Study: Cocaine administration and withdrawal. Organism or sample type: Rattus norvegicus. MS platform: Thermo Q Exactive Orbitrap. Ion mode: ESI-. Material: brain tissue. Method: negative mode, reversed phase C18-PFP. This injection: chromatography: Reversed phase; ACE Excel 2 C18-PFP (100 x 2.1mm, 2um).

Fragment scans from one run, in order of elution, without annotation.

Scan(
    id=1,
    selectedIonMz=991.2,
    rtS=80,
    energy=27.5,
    mz_array=np.array([503.0,606.0,665.1,666.0,750.0,768.1,827.0,828.1,912.2,930.0]),
    intensity_array=np.array([14.9,15.6,49.6,94.2,27.7,14.2,23.4,100.0,41.8,23.3])
)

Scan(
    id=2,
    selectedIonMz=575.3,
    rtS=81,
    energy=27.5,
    mz_array=np.array([294.2,321.1,365.8,434.1,494.2,515.3,536.2,545.1,555.8,565.4]),
    intensity_array=np.array([3.9,12.5,5.4,7.8,12.0,96.2,81.8,100.0,6.2,27.3])
)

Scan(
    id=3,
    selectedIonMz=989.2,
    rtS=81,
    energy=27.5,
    mz_array=np.array([503.0,545.2,605.0,665.0,707.2,749.2,767.1,827.1,911.1,971.3]),
    intensity_array=np.array([18.5,18.2,23.1,100.0,13.7,34.0,14.2,85.5,40.8,13.6])
)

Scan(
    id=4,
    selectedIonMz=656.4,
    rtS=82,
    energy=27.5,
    mz_array=np.array([273.2,515.6,536.2,545.1,575.0,575.7,596.3,616.6,617.4,626.1]),
    intensity_array=np.array([3.4,5.4,3.6,16.6,58.7,8.2,60.6,4.2,100.0,67.4])
)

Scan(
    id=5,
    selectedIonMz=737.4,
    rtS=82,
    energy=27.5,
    mz_array=np.array([575.1,617.2,626.2,656.1,656.7,665.0,677.2,698.2,707.3,719.2]),
    intensity_array=np.array([8.2,18.2,15.6,100.0,7.2,3.7,58.3,85.5,63.7,5.0])
)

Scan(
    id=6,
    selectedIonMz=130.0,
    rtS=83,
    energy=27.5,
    mz_array=np.array([130.1]),
    intensity_array=np.array([100.0])
)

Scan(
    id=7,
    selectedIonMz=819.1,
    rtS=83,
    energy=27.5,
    mz_array=np.array([485.0,617.3,656.2,677.4,698.3,707.3,737.3,758.4,779.4,788.2]),
    intensity_array=np.array([3.1,8.2,24.8,28.5,15.1,12.9,100.0,59.1,97.3,55.8])
)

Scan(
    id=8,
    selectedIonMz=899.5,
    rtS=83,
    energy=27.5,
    mz_array=np.array([647.2,737.3,758.3,779.1,788.2,818.4,839.4,860.2,860.9,869.4]),
    intensity_array=np.array([10.6,35.2,22.7,18.8,11.2,100.0,49.5,81.2,11.9,39.8])
)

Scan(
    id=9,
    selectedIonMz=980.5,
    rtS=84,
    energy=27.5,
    mz_array=np.array([779.4,818.3,839.4,860.2,869.2,899.2,899.8,920.4,941.3,950.2]),
    intensity_array=np.array([11.3,47.5,24.1,30.9,14.0,100.0,13.9,54.0,75.1,26.3])
)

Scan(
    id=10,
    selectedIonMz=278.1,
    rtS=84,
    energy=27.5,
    mz_array=np.array([101.0,116.0,158.1,160.4,161.0,188.0,200.1,218.0,230.0,260.0]),
    intensity_array=np.array([7.7,13.8,5.7,1.1,9.8,100.0,3.1,12.4,46.2,14.8])
)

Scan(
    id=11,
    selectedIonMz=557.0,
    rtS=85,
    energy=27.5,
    mz_array=np.array([188.0,200.2,230.2,260.2,278.1]),
    intensity_array=np.array([11.1,1.1,3.8,1.2,100.0])
)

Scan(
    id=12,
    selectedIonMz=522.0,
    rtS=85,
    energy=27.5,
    mz_array=np.array([188.0,200.2,218.1,230.1,278.1]),
    intensity_array=np.array([12.3,1.2,1.4,4.1,100.0])
)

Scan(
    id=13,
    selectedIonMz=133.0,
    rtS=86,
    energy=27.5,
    mz_array=np.array([133.1]),
    intensity_array=np.array([100.0])
)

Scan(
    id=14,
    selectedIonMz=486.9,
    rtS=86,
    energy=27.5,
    mz_array=np.array([200.0,243.0]),
    intensity_array=np.array([3.5,100.0])
)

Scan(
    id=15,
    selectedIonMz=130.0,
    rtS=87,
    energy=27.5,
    mz_array=np.array([130.0]),
    intensity_array=np.array([100.0])
)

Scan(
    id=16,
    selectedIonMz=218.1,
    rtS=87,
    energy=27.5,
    mz_array=np.array([88.0,146.1]),
    intensity_array=np.array([100.0,6.2])
)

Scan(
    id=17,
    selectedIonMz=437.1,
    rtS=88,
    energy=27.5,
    mz_array=np.array([218.0]),
    intensity_array=np.array([100.0])
)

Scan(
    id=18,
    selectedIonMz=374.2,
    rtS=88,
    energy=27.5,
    mz_array=np.array([125.0,126.0,188.0,189.0,248.1,287.2,331.2,355.2,356.1,356.9]),
    intensity_array=np.array([100.0,5.1,30.5,4.3,18.3,5.4,9.9,7.7,4.6,4.1])
)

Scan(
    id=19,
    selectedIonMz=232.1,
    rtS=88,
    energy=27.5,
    mz_array=np.array([79.9,80.8,149.1,150.9,152.0,153.1]),
    intensity_array=np.array([3.9,5.3,1.4,9.4,100.0,7.8])
)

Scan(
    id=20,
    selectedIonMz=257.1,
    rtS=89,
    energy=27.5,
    mz_array=np.array([125.0]),
    intensity_array=np.array([100.0])
)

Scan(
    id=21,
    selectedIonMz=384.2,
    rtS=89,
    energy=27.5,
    mz_array=np.array([129.0,134.9,136.0,176.0,188.1,188.9,248.0,249.0,254.1,283.1]),
    intensity_array=np.array([6.5,100.0,5.0,16.9,26.9,2.0,63.3,4.6,12.9,5.2])
)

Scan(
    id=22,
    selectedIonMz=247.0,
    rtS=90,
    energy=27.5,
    mz_array=np.array([118.0,128.0,228.0]),
    intensity_array=np.array([100.0,56.8,1.1])
)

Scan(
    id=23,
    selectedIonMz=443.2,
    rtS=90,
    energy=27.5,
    mz_array=np.array([326.2,327.1,355.2,357.2,381.2,399.2,400.3,401.2,402.2,425.1]),
    intensity_array=np.array([81.4,15.9,14.0,20.0,47.5,64.5,18.6,100.0,22.9,24.1])
)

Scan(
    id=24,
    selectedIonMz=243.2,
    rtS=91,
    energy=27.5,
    mz_array=np.array([125.0,156.1,180.0,181.1,198.0,199.0,200.1,201.1,225.0,226.1]),
    intensity_array=np.array([1.9,2.6,7.2,1.5,100.0,7.1,4.9,15.0,2.4,4.6])
)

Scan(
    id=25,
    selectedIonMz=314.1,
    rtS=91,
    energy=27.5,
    mz_array=np.array([152.0]),
    intensity_array=np.array([100.0])
)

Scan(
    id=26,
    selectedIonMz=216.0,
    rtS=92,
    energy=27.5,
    mz_array=np.array([79.9,81.0,96.0,136.0,137.0,171.0,186.0,197.0,198.2,216.1]),
    intensity_array=np.array([16.4,13.2,1.7,100.0,8.6,1.3,2.1,5.1,1.0,8.4])
)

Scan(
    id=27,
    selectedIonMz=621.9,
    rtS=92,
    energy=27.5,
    mz_array=np.array([216.0]),
    intensity_array=np.array([100.0])
)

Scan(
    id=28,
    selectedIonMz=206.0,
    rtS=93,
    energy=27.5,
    mz_array=np.array([78.9,96.9,161.0,187.4,188.2]),
    intensity_array=np.array([100.0,3.3,4.0,1.0,1.0])
)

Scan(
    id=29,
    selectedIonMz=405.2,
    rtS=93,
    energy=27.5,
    mz_array=np.array([152.0,179.0,182.1,212.1,220.9,271.9,290.0,293.1,344.1,362.1]),
    intensity_array=np.array([21.4,11.6,14.3,12.0,5.3,26.7,57.4,7.6,9.8,100.0])
)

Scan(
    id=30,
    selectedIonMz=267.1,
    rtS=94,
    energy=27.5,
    mz_array=np.array([135.1,136.0]),
    intensity_array=np.array([100.0,1.3])
)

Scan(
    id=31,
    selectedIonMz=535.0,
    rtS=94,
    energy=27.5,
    mz_array=np.array([267.2]),
    intensity_array=np.array([100.0])
)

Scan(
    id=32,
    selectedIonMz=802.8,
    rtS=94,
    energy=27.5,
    mz_array=np.array([267.1,535.0]),
    intensity_array=np.array([52.3,100.0])
)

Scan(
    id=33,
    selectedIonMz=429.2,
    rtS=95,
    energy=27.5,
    mz_array=np.array([134.9,136.0]),
    intensity_array=np.array([100.0,2.6])
)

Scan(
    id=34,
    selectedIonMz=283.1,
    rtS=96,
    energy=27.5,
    mz_array=np.array([150.9,152.0]),
    intensity_array=np.array([100.0,3.7])
)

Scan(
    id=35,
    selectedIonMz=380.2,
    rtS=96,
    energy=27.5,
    mz_array=np.array([146.0,179.0,200.1,263.1,290.1,291.2,308.1,309.2,362.1,363.2]),
    intensity_array=np.array([2.9,1.4,2.1,5.6,3.3,1.0,100.0,12.2,20.6,3.5])
)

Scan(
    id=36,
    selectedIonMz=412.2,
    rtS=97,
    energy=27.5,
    mz_array=np.array([128.0,135.0,283.0,284.1]),
    intensity_array=np.array([7.8,30.0,100.0,2.6])
)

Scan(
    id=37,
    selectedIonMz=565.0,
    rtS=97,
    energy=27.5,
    mz_array=np.array([282.1]),
    intensity_array=np.array([100.0])
)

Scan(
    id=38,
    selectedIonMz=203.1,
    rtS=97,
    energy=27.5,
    mz_array=np.array([80.0,81.0,96.9,120.9,123.0,123.9,172.9,174.0,202.9]),
    intensity_array=np.array([1.0,1.0,4.2,3.7,48.1,4.2,100.0,6.7,5.2])
)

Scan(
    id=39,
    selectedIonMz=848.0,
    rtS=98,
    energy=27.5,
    mz_array=np.array([282.0,396.0,563.2,564.4,565.2,589.1,706.1,784.7,816.8,830.3]),
    intensity_array=np.array([39.7,4.5,5.0,47.2,100.0,4.7,8.1,5.1,6.3,7.0])
)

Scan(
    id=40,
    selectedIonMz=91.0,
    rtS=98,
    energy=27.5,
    mz_array=np.array([58.9,70.9,89.0,90.9]),
    intensity_array=np.array([5.4,8.8,3.4,100.0])
)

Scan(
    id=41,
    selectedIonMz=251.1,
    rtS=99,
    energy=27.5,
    mz_array=np.array([134.9,136.0,161.0,233.1]),
    intensity_array=np.array([100.0,7.2,4.3,2.0])
)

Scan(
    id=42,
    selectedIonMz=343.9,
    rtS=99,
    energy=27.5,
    mz_array=np.array([190.1,233.9,258.0,282.1,285.1,300.2,302.0,303.1,324.9,326.0]),
    intensity_array=np.array([35.5,6.9,6.7,18.1,6.4,100.0,18.1,3.6,2.9,8.4])
)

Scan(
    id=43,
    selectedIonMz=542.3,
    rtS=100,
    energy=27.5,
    mz_array=np.array([197.1,290.1,425.2,452.3,470.2,471.2,497.0,522.9,524.2,525.1]),
    intensity_array=np.array([18.3,17.0,43.1,16.7,99.3,12.8,13.0,19.9,100.0,14.9])
)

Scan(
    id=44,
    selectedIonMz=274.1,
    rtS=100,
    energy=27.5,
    mz_array=np.array([173.1,230.0,231.1,256.1]),
    intensity_array=np.array([11.1,100.0,1.5,1.4])
)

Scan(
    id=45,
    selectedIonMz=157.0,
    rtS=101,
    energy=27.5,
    mz_array=np.array([113.0,115.0,157.1]),
    intensity_array=np.array([1.0,100.0,39.3])
)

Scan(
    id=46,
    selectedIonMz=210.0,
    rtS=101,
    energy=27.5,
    mz_array=np.array([191.9]),
    intensity_array=np.array([100.0])
)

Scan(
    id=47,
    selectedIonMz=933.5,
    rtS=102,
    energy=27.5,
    mz_array=np.array([743.3,744.4,761.4,841.4,842.4,897.3,898.4,902.4,915.4,916.4]),
    intensity_array=np.array([6.4,3.4,2.9,1.7,1.6,4.7,3.4,1.2,100.0,40.8])
)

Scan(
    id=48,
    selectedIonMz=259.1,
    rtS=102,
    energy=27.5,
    mz_array=np.array([178.2,187.1,197.1,215.1,216.1,241.0]),
    intensity_array=np.array([1.5,5.7,4.9,8.1,1.2,100.0])
)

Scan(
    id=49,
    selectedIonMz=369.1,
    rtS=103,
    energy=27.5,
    mz_array=np.array([181.0,199.1,202.0,243.0,249.1,261.0,271.1,279.0,296.2,352.0]),
    intensity_array=np.array([18.2,63.5,62.0,61.0,19.5,45.7,20.5,20.6,12.2,100.0])
)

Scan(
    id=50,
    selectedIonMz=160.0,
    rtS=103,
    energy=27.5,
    mz_array=np.array([97.1,115.0,116.0,140.9,150.5,159.9]),
    intensity_array=np.array([0.7,0.9,0.8,0.9,1.2,100.0])
)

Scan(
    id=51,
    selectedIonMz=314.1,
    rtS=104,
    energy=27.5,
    mz_array=np.array([269.0,270.1]),
    intensity_array=np.array([1.3,100.0])
)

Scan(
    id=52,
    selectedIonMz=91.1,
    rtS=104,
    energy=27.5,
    mz_array=np.array([59.0,70.9,88.9,91.1]),
    intensity_array=np.array([5.9,9.8,4.3,100.0])
)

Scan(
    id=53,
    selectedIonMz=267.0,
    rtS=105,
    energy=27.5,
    mz_array=np.array([135.0,150.9,152.0,177.1,221.9,223.1,250.2]),
    intensity_array=np.array([3.9,100.0,7.0,4.7,3.2,1.9,1.5])
)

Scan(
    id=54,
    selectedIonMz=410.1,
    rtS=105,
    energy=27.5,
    mz_array=np.array([229.1,272.5,273.1,290.1,333.2,349.1,375.1,391.2,392.2,393.2]),
    intensity_array=np.array([3.6,1.4,7.6,100.0,1.2,5.3,1.9,1.7,19.3,84.1])
)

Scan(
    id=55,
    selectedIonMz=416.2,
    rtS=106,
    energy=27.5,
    mz_array=np.array([125.0,126.0,175.9,218.1,230.0,290.0,373.1,374.2,375.3,399.2]),
    intensity_array=np.array([100.0,3.9,7.5,4.8,35.0,22.4,31.4,22.7,5.0,7.3])
)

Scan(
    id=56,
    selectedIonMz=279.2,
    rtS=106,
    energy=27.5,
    mz_array=np.array([134.1,144.0,160.0,235.0,236.0,261.0]),
    intensity_array=np.array([1.7,4.1,100.0,12.9,2.1,8.2])
)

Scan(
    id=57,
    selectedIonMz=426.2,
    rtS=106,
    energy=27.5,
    mz_array=np.array([135.0,136.1,158.1,176.1,218.0,230.0,290.2,291.0,384.2,407.1]),
    intensity_array=np.array([100.0,5.7,18.8,6.1,10.5,18.3,62.4,7.2,12.7,5.5])
)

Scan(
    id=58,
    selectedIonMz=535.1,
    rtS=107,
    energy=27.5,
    mz_array=np.array([205.9,250.0,267.0,268.0]),
    intensity_array=np.array([3.9,2.9,100.0,3.4])
)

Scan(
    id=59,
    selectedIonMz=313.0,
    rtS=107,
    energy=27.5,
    mz_array=np.array([184.0,231.1,232.1,233.1,234.1,249.1]),
    intensity_array=np.array([1.8,27.8,6.9,100.0,14.3,2.9])
)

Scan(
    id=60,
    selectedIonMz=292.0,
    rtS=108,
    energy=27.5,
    mz_array=np.array([101.0,130.1,161.0,172.0,202.0,214.2,232.1,244.1,256.1,274.0]),
    intensity_array=np.array([4.8,14.0,7.6,5.0,100.0,3.1,8.5,40.5,1.1,7.7])
)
